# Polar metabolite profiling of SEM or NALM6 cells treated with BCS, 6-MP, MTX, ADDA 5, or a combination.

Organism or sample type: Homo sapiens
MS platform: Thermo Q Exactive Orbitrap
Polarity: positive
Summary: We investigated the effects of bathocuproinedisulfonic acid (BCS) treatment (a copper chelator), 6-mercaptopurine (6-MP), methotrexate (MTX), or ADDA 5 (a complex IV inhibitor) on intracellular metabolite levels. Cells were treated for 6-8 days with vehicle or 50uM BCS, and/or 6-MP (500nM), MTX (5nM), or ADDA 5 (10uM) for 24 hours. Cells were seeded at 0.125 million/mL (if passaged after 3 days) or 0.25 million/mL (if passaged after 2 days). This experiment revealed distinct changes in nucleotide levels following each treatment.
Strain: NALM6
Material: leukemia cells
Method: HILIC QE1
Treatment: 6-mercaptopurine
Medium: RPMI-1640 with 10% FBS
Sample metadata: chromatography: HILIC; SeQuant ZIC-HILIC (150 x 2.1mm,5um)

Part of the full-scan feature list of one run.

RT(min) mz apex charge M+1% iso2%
2.20 445.052 5.5e5 - - -
2.20 216.195 5.0e5 - - -
2.20 112.087 4.7e5 - - -
2.20 120.102 4.5e5 - - -
2.20 302.196 4.3e5 - - -
2.20 258.169 3.7e5 - - -
2.20 506.086 3.5e5 - - -
2.20 102.091 3.3e5 - - -
2.20 102.066 2.6e5 - - -
2.20 364.059 2.4e5 - - -
2.20 552.091 2.2e5 - - -
2.20 172.133 2.0e5 - - -
2.20 127.050 2.0e5 - - -
2.20 128.082 1.9e5 - - -
2.20 482.360 1.8e5 - - -
2.20 157.133 1.5e5 - - -
2.20 86.060 1.3e5 - - -
2.20 137.096 1.3e5 - - -
2.22 222.123 7.0e5 - - -
2.22 198.148 5.9e5 - - -
2.22 219.056 3.1e5 - - -
2.22 224.028 2.2e5 - - -
2.22 243.206 2.1e5 - - -
2.22 331.139 1.7e5 - - -
2.25 431.036 6.3e5 - - -
2.25 437.075 6.1e5 - - -
2.25 252.097 5.7e5 - - -
2.25 522.081 4.9e5 - - -
2.25 322.102 4.6e5 - - -
2.25 435.150 3.7e5 - - -
2.25 308.087 3.6e5 - - -
2.25 327.201 3.6e5 - - -
2.25 341.170 3.5e5 - - -
2.25 423.150 3.4e5 - - -
2.25 421.135 3.3e5 - - -
2.25 287.232 2.8e5 - - -
2.25 380.108 2.8e5 - - -
2.25 333.155 2.6e5 - - -
2.25 278.077 2.3e5 - - -
2.25 363.078 2.2e5 - - -
2.25 260.185 2.2e5 - - -
2.25 294.108 2.1e5 - - -
2.25 239.138 1.6e5 - - -
2.25 180.065 1.5e5 - - -
2.28 493.119 7.1e5 - - -
2.28 296.087 5.3e5 - - -
2.28 280.092 5.0e5 - - -
2.28 328.077 3.6e5 - - -
2.28 288.082 3.5e5 - - -
2.28 818.636 3.5e5 - - -
2.28 147.055 3.3e5 - - -
2.28 844.651 2.8e5 - - -
2.28 511.130 2.4e5 - - -
2.28 312.082 2.0e5 - - -
2.28 355.172 2.0e5 - - -
2.28 180.101 1.9e5 - - -
2.28 371.277 1.7e5 - - -
2.28 527.125 1.4e5 - - -
2.30 256.175 4.6e5 - - -
2.30 120.068 4.1e5 - - -
2.30 282.108 4.1e5 - - -
2.30 240.063 4.0e5 - - -
2.30 211.045 3.4e5 - - -
2.30 231.123 2.2e5 - - -
2.30 251.175 1.7e5 - - -
2.30 253.081 1.6e5 - - -
2.33 298.103 6.8e5 - - -
2.33 255.061 6.4e5 - - -
2.33 311.048 5.5e5 - - -
2.33 232.108 3.2e5 - - -
2.33 314.098 3.2e5 - - -
2.33 150.078 2.9e5 - - -
2.33 256.069 2.6e5 - - -
2.33 327.021 2.4e5 - - -
2.33 295.053 1.9e5 - - -
2.33 253.118 1.6e5 - - -
2.33 271.055 1.4e5 - - -
2.33 161.082 1.3e5 - - -
2.36 495.135 4.7e5 - - -
2.36 274.080 3.0e5 - - -
2.36 135.080 1.9e5 - - -
2.36 262.082 1.6e5 - - -
2.36 152.034 1.3e5 - - -
2.41 241.070 6.4e5 - - -
2.41 404.075 6.2e5 - - -
2.41 283.029 6.0e5 - - -
2.41 239.061 5.9e5 - - -
2.41 196.096 5.5e5 - - -
2.41 358.367 5.2e5 - - -
2.41 239.053 4.7e5 - - -
2.41 220.071 4.0e5 - - -
2.41 296.123 4.0e5 - - -
2.41 264.097 3.6e5 - - -
2.41 309.107 3.6e5 - - -
2.41 351.082 3.5e5 - - -
2.41 274.273 3.4e5 - - -
2.41 174.148 3.3e5 - - -
2.41 404.031 3.2e5 - - -
2.41 220.107 3.2e5 - - -
2.41 261.086 2.9e5 - - -
2.41 395.053 2.9e5 - - -
2.41 819.640 2.5e5 - - -
2.41 164.081 2.4e5 - - -
2.41 300.289 2.3e5 - - -
2.41 290.113 2.2e5 - - -
2.41 247.118 2.2e5 - - -
2.41 260.102 2.1e5 - - -
2.41 394.070 1.9e5 - - -
2.41 288.289 1.9e5 - - -
2.41 537.191 1.6e5 - - -
2.41 156.138 1.6e5 - - -
2.41 155.045 1.6e5 - - -
2.41 136.075 1.5e5 - - -
2.41 242.053 1.4e5 - - -
2.41 277.081 1.3e5 - - -
2.44 295.092 4.9e5 - - -
2.44 278.113 4.3e5 - - -
2.44 184.060 4.2e5 - - -
2.44 366.065 2.4e5 - - -
2.44 249.086 2.2e5 - - -
2.44 208.015 2.2e5 - - -
2.49 176.081 4.5e5 - - -
2.49 233.091 2.3e5 - - -
2.49 240.180 2.2e5 - - -
2.49 84.055 1.4e5 - - -
2.49 210.087 1.2e5 - - -
2.52 478.091 4.8e5 - - -
2.52 237.098 3.0e5 - - -
2.52 222.087 2.8e5 - - -
2.52 408.140 2.7e5 - - -
2.52 413.126 2.6e5 - - -
2.52 152.070 2.4e5 - - -
2.52 502.243 2.2e5 - - -
2.52 235.107 1.9e5 - - -
2.52 217.108 1.8e5 - - -
2.52 162.055 1.8e5 - - -
2.52 84.063 1.5e5 - - -
2.52 282.279 1.5e5 - - -
2.52 177.112 1.4e5 - - -
2.52 120.055 1.4e5 - - -
2.52 142.061 1.3e5 - - -
2.52 96.068 1.1e5 - - -
2.54 120.068 6.3e5 - - -
2.54 138.078 6.2e5 - - -
2.54 267.097 4.7e5 - - -
2.54 181.097 2.4e5 - - -
2.54 378.169 2.4e5 - - -
2.54 238.118 2.1e5 - - -
2.54 116.081 1.3e5 - - -
2.54 80.049 1.2e5 - - -
2.57 208.108 5.9e5 - - -
2.57 193.077 2.6e5 - - -
2.57 166.073 1.4e5 - - -
2.60 168.088 5.9e5 - - -
2.60 224.102 5.0e5 - - -
2.60 138.055 3.9e5 - - -
2.60 236.102 3.8e5 - - -
2.60 211.107 2.2e5 - - -
2.60 226.118 1.9e5 - - -
2.60 240.097 1.8e5 - - -
2.60 184.084 1.8e5 - - -
2.60 242.113 1.7e5 - - -
2.60 214.107 1.7e5 - - -
2.60 104.070 1.6e5 - - -
2.60 180.076 1.5e5 - - -
2.60 258.108 1.4e5 - - -
2.60 174.127 1.2e5 - - -
2.60 84.044 1.1e5 - - -
2.63 518.256 6.3e5 - - -
2.63 524.096 6.3e5 1 28 -
2.63 221.091 4.8e5 - - -
2.63 135.055 4.7e5 - - -
2.63 168.123 4.3e5 - - -
2.63 130.086 3.7e5 - - -
2.63 475.073 3.4e5 - - -
2.63 506.085 3.2e5 - - -
2.63 160.075 2.9e5 - - -
2.63 170.117 2.9e5 - - -
2.63 340.144 2.8e5 - - -
2.63 167.138 2.4e5 - - -
2.63 330.336 2.2e5 - - -
2.63 349.150 2.1e5 - - -
2.63 720.551 2.0e5 - - -
2.63 289.129 1.9e5 - - -
2.63 631.079 1.8e5 - - -
2.63 119.060 1.6e5 - - -
2.63 167.066 1.6e5 - - -
2.63 338.157 1.5e5 - - -
2.63 192.076 1.4e5 - - -
2.63 311.087 1.4e5 - - -
2.63 351.129 1.3e5 - - -
2.63 214.180 1.3e5 - - -
2.63 150.102 1.2e5 - - -
2.63 91.724 1.2e5 - - -
2.65 124.125 3.3e5 - - -
2.65 169.133 2.3e5 - - -
2.65 127.086 2.0e5 - - -
2.65 109.076 1.8e5 - - -
2.65 461.358 1.8e5 - - -
2.65 370.167 1.4e5 - - -
2.65 343.077 1.3e5 - - -
2.65 147.091 1.0e5 - - -
2.68 167.087 3.9e5 - - -
2.68 102.066 1.4e5 - - -
2.71 138.091 4.6e5 - - -
2.71 151.050 4.4e5 - - -
2.71 351.064 4.1e5 - - -
2.71 252.105 3.8e5 - - -
2.71 435.219 3.8e5 - - -
2.71 471.035 2.7e5 - - -
2.71 444.379 2.3e5 - - -
2.71 207.076 2.3e5 - - -
2.71 451.025 2.2e5 - - -
2.71 519.259 2.1e5 - - -
2.71 773.586 2.0e5 - - -
2.71 362.156 1.9e5 - - -
2.71 140.034 1.7e5 - - -
2.71 548.228 1.7e5 - - -
2.71 522.251 1.7e5 - - -
2.71 181.060 1.5e5 - - -
2.71 636.112 1.4e5 - - -
2.71 112.075 1.4e5 - - -
2.71 559.058 1.3e5 - - -
2.71 771.569 1.3e5 - - -
2.73 227.102 7.1e5 - - -
2.73 355.005 6.1e5 - - -
2.73 229.070 4.5e5 - - -
2.73 124.078 4.5e5 - - -
2.73 506.256 3.8e5 - - -
2.73 194.092 3.7e5 - - -
2.73 438.220 3.2e5 - - -
2.73 659.073 3.0e5 - - -
2.73 324.064 2.8e5 - - -
2.73 280.128 2.4e5 - - -
2.73 341.043 2.1e5 - - -
2.73 127.050 1.9e5 - - -
2.73 209.092 1.9e5 - - -
2.73 350.098 1.7e5 - - -
2.73 537.190 1.7e5 - - -
2.73 178.122 1.7e5 - - -
2.73 664.455 1.7e5 - - -
2.73 717.560 1.7e5 - - -
2.73 410.373 1.6e5 - - -
2.73 354.227 1.4e5 - - -
2.73 350.156 1.4e5 - - -
2.73 428.384 1.4e5 - - -
2.73 359.371 1.4e5 - - -
2.73 773.623 1.3e5 - - -
2.73 503.230 1.1e5 - - -
2.76 124.123 5.3e5 - - -
2.76 101.034 2.3e5 - - -
2.76 278.074 1.5e5 - - -
2.76 126.102 1.2e5 - - -
2.79 283.092 6.1e5 - - -
2.79 171.112 4.2e5 - - -
2.79 154.097 2.8e5 - - -
2.79 182.092 2.7e5 - - -
2.79 226.070 2.7e5 - - -
2.79 203.062 2.5e5 - - -
2.79 298.139 1.9e5 - - -
2.79 223.107 1.6e5 - - -
2.79 219.124 1.5e5 - - -
2.79 337.102 1.5e5 - - -
2.79 142.097 1.3e5 - - -
2.79 150.127 1.2e5 - - -
2.79 229.154 1.1e5 - - -
2.81 418.069 5.3e5 1 24 -
2.81 246.169 5.1e5 - - -
2.81 307.038 2.9e5 - - -
2.81 239.102 2.7e5 - - -
2.81 208.154 2.6e5 - - -
2.81 299.087 2.3e5 - - -
2.81 356.167 2.2e5 - - -
2.81 203.081 2.0e5 - - -
2.81 349.096 2.0e5 - - -
2.81 298.110 1.7e5 - - -
2.81 203.175 1.5e5 - - -
2.81 364.059 1.4e5 - - -
2.81 119.081 1.3e5 - - -
2.81 329.134 1.2e5 - - -
2.81 255.061 1.0e5 - - -
2.84 386.162 2.2e5 - - -
2.84 188.055 1.7e5 - - -
2.84 180.065 1.4e5 - - -
2.87 327.118 4.7e5 - - -
2.87 170.044 2.9e5 - - -
2.87 148.087 2.0e5 - - -
2.87 355.063 1.9e5 - - -
2.87 270.096 1.9e5 - - -
2.87 194.044 1.5e5 - - -
2.87 159.076 8.9e4 - - -
2.89 394.124 4.7e5 - - -
2.89 124.071 2.4e5 - - -
2.89 281.113 2.4e5 - - -
2.89 207.124 2.2e5 - - -
2.89 89.071 1.9e5 - - -
2.89 103.086 1.7e5 - - -
2.89 134.081 1.6e5 - - -
2.89 356.108 1.1e5 - - -
2.92 211.071 6.6e5 - - -
2.92 443.092 4.8e5 - - -
2.92 411.096 3.6e5 - - -
2.92 255.097 2.0e5 - - -
2.92 284.123 1.7e5 - - -
2.92 96.044 1.7e5 - - -
2.92 210.087 1.5e5 - - -
2.92 492.013 1.4e5 - - -
2.92 468.106 1.3e5 - - -
2.95 212.102 5.3e5 - - -
2.95 271.092 5.1e5 - - -
2.95 371.108 5.1e5 - - -
2.95 79.023 5.0e5 - - -
2.95 152.081 3.3e5 - - -
2.95 482.904 2.0e5 - - -
2.95 396.198 1.9e5 - - -
2.95 322.139 1.8e5 - - -
2.95 352.113 1.8e5 - - -
2.95 226.082 1.8e5 - - -
2.95 498.878 1.3e5 - - -
2.97 354.074 1.7e5 - - -
2.97 116.070 1.4e5 - - -
2.97 233.084 1.3e5 - - -
2.97 282.108 1.3e5 - - -
3.00 240.080 7.2e5 - - -
3.00 257.112 6.8e5 - - -
3.00 228.097 6.6e5 - - -
3.00 82.052 6.5e5 - - -
3.00 873.920 6.0e5 1 33 26
3.00 184.108 5.0e5 - - -
3.00 120.047 3.7e5 - - -
3.00 269.076 3.6e5 - - -
3.00 446.111 3.6e5 - - -
3.00 80.020 3.5e5 - - -
3.00 369.092 3.3e5 - - -
3.00 878.876 3.0e5 - - -
3.00 378.075 2.6e5 - - -
3.00 274.091 2.6e5 - - -
3.00 253.081 2.4e5 - - -
3.00 491.104 2.4e5 - - -
3.00 202.180 2.2e5 - - -
3.00 324.118 2.1e5 - - -
3.00 235.069 2.1e5 - - -
3.00 308.123 2.1e5 - - -
3.00 314.134 1.9e5 - - -
3.00 237.086 1.9e5 - - -
3.00 200.055 1.7e5 - - -
3.00 255.108 1.7e5 - - -
3.00 195.135 1.5e5 - - -
3.00 289.102 1.4e5 - - -
3.00 189.065 1.4e5 - - -
3.00 109.076 1.3e5 - - -
3.00 147.091 1.3e5 - - -
3.00 370.124 1.2e5 - - -
3.00 354.129 9.9e4 - - -
3.03 124.049 6.6e5 - - -
3.03 353.116 5.9e5 - - -
3.03 150.055 3.1e5 - - -
3.03 234.133 3.0e5 - - -
3.03 196.108 2.9e5 - - -
3.03 396.139 2.1e5 - - -
3.03 244.081 1.8e5 - - -
3.03 136.112 1.5e5 - - -
3.03 159.157 1.4e5 - - -
3.03 246.097 1.4e5 - - -
3.03 131.085 1.4e5 - - -
3.03 334.112 1.4e5 - - -
3.03 317.097 1.0e5 - - -
3.05 167.092 6.9e5 - - -
3.05 214.090 5.5e5 - - -
3.05 196.079 3.5e5 - - -
3.05 193.060 2.8e5 - - -
3.05 273.071 1.7e5 - - -
3.05 280.092 9.3e4 - - -
3.08 846.903 3.6e5 - - -
3.08 184.084 2.5e5 - - -
3.08 267.083 2.1e5 - - -
3.08 240.086 1.7e5 - - -
3.08 187.071 1.6e5 - - -
3.08 121.039 1.1e5 - - -
3.11 216.086 3.3e5 - - -
3.11 84.055 1.2e5 - - -
3.13 185.023 2.4e5 - - -
3.13 311.087 2.2e5 - - -
3.19 185.103 5.9e5 - - -
3.19 163.097 5.8e5 - - -
3.19 434.101 4.2e5 - - -
3.19 284.069 4.0e5 - - -
3.19 185.078 3.4e5 - - -
3.19 119.060 3.3e5 - - -
3.19 193.077 3.3e5 - - -
3.19 257.088 2.6e5 - - -
3.19 286.139 2.5e5 - - -
3.19 169.085 2.4e5 - - -
3.19 217.081 1.8e5 - - -
3.19 242.113 1.7e5 - - -
3.21 136.086 6.5e5 - - -
3.21 380.167 5.3e5 - - -
3.21 329.097 4.8e5 - - -
3.21 200.102 4.1e5 - - -
3.21 154.073 3.5e5 - - -
